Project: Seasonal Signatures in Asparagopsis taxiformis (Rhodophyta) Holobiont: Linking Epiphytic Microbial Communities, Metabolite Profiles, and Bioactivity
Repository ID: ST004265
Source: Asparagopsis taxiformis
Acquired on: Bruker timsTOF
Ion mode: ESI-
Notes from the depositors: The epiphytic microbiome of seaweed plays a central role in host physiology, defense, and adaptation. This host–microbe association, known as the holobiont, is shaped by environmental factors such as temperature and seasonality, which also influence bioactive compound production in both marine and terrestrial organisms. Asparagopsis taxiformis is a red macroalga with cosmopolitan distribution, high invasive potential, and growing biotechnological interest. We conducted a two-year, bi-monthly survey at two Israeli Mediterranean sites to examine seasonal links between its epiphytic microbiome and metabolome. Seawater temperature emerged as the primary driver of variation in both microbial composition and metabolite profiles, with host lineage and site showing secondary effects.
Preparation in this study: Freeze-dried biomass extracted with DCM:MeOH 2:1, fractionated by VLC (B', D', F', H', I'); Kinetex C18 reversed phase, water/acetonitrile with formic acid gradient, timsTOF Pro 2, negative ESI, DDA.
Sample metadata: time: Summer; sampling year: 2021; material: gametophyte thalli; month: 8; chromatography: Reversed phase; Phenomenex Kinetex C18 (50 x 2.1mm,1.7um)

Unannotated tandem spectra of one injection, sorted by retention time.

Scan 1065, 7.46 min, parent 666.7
Moderate (10-50%): m/z 526.7
Intense (50-100%): m/z 126.9

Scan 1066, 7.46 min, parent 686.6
Moderate (10-50%): m/z 218.8
Intense (50-100%): m/z 126.9

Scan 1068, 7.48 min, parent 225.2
Intense (50-100%): m/z 225.2

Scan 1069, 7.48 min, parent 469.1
Intense (50-100%): m/z 407.3

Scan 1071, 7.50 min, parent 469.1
Moderate (10-50%): m/z 408.3
Intense (50-100%): m/z 126.9	407.3

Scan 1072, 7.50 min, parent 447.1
Intense (50-100%): m/z 126.9

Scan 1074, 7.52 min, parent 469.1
Intense (50-100%): m/z 126.9	407.3	407.3

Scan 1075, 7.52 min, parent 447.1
Intense (50-100%): m/z 126.9

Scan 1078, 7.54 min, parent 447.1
Intense (50-100%): m/z 126.9

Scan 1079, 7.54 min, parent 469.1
Moderate (10-50%): m/z 407.3
Intense (50-100%): m/z 126.9	408.3

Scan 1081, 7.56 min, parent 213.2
Intense (50-100%): m/z 170.8	213.2

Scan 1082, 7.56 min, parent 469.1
Moderate (10-50%): m/z 389.3	390.3	408.3
Intense (50-100%): m/z 126.9

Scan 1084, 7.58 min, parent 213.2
Intense (50-100%): m/z 170.8	213.2

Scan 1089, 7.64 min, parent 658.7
Moderate (10-50%): m/z 172.8	240.8	597.1
Intense (50-100%): m/z 126.9

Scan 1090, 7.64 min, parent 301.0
Moderate (10-50%): m/z 258.0
Intense (50-100%): m/z 301.0

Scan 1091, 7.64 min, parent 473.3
Moderate (10-50%): m/z 126.9	346.8
Intense (50-100%): m/z 473.3

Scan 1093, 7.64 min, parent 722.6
Moderate (10-50%): m/z 113.0	578.7
Intense (50-100%): m/z 116.9	126.9

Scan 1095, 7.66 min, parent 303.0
Faint (0-10%): m/z 261.0
Moderate (10-50%): m/z 260.0
Intense (50-100%): m/z 303.0

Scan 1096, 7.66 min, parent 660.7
Moderate (10-50%): m/z 258.8
Intense (50-100%): m/z 126.9	218.8

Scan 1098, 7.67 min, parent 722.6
Moderate (10-50%): m/z 162.8	442.7	580.7
Intense (50-100%): m/z 116.9	126.9

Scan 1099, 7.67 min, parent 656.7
Moderate (10-50%): m/z 216.8	519.2
Intense (50-100%): m/z 126.9

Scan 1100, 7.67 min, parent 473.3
Intense (50-100%): m/z 473.3

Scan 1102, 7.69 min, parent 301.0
Faint (0-10%): m/z 259.0
Moderate (10-50%): m/z 258.0
Intense (50-100%): m/z 301.0

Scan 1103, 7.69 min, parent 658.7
Moderate (10-50%): m/z 496.8
Intense (50-100%): m/z 116.9	126.9

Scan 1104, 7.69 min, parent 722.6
Moderate (10-50%): m/z 112.8	113.0	160.8	165.0	238.8	240.8	242.8
Intense (50-100%): m/z 116.9	126.9

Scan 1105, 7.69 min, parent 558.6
Intense (50-100%): m/z 126.9	160.8

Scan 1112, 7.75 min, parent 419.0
Intense (50-100%): m/z 172.8

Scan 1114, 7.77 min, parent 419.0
Intense (50-100%): m/z 208.1	337.2

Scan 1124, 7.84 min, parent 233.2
Intense (50-100%): m/z 233.2

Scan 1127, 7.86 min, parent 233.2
Intense (50-100%): m/z 233.2

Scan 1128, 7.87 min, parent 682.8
Intense (50-100%): m/z 126.9	216.8	269.1	366.7	667.8

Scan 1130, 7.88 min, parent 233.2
Intense (50-100%): m/z 233.2

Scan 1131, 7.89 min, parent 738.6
Moderate (10-50%): m/z 116.9	182.8	496.8
Intense (50-100%): m/z 126.9

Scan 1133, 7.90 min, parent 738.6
Moderate (10-50%): m/z 160.8	238.8	252.7	376.9	406.7
Intense (50-100%): m/z 126.9	240.8

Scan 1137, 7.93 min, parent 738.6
Moderate (10-50%): m/z 162.8	414.9
Intense (50-100%): m/z 126.9	238.8	240.8	494.8

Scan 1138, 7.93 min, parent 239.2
Intense (50-100%): m/z 153.0	239.2

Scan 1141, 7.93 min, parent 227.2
Intense (50-100%): m/z 188.9	227.2

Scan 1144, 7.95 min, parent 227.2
Intense (50-100%): m/z 227.2

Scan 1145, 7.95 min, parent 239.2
Intense (50-100%): m/z 221.1	239.2

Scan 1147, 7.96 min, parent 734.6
Moderate (10-50%): m/z 158.9	218.8	238.8
Intense (50-100%): m/z 126.9

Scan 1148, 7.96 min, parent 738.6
Moderate (10-50%): m/z 116.9	160.8	238.8	309.2	340.1	496.8	578.7
Intense (50-100%): m/z 126.9

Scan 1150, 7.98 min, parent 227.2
Intense (50-100%): m/z 227.2

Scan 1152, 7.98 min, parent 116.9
Intense (50-100%): m/z 100.9

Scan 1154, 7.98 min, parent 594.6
Intense (50-100%): m/z 240.8

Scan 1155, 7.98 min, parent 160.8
Intense (50-100%): m/z 160.8

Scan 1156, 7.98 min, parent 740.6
Moderate (10-50%): m/z 162.8	240.8	276.8	382.0	494.8	579.7
Intense (50-100%): m/z 126.9

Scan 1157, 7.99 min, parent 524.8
Intense (50-100%): m/z 126.9	308.4

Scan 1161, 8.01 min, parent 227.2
Intense (50-100%): m/z 227.2

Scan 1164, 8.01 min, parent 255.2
Intense (50-100%): m/z 255.2

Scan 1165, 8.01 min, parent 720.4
Moderate (10-50%): m/z 158.8	238.8	276.8	376.7
Intense (50-100%): m/z 126.9

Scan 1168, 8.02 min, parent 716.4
Moderate (10-50%): m/z 160.8	324.9
Intense (50-100%): m/z 126.9

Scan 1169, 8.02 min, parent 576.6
Intense (50-100%): m/z 126.9

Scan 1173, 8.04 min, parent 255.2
Intense (50-100%): m/z 255.2

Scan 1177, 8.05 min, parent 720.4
Moderate (10-50%): m/z 158.8	160.8	238.8	240.8	342.8
Intense (50-100%): m/z 126.9

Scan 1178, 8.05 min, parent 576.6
Moderate (10-50%): m/z 116.9
Intense (50-100%): m/z 126.9

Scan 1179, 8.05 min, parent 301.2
Moderate (10-50%): m/z 301.2
Intense (50-100%): m/z 255.2

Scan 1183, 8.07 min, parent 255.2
Faint (0-10%): m/z 176.9
Intense (50-100%): m/z 255.2

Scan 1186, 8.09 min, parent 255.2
Intense (50-100%): m/z 255.2

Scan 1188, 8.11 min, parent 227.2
Faint (0-10%): m/z 188.9	209.2
Intense (50-100%): m/z 227.2

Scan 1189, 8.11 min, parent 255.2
Intense (50-100%): m/z 255.2
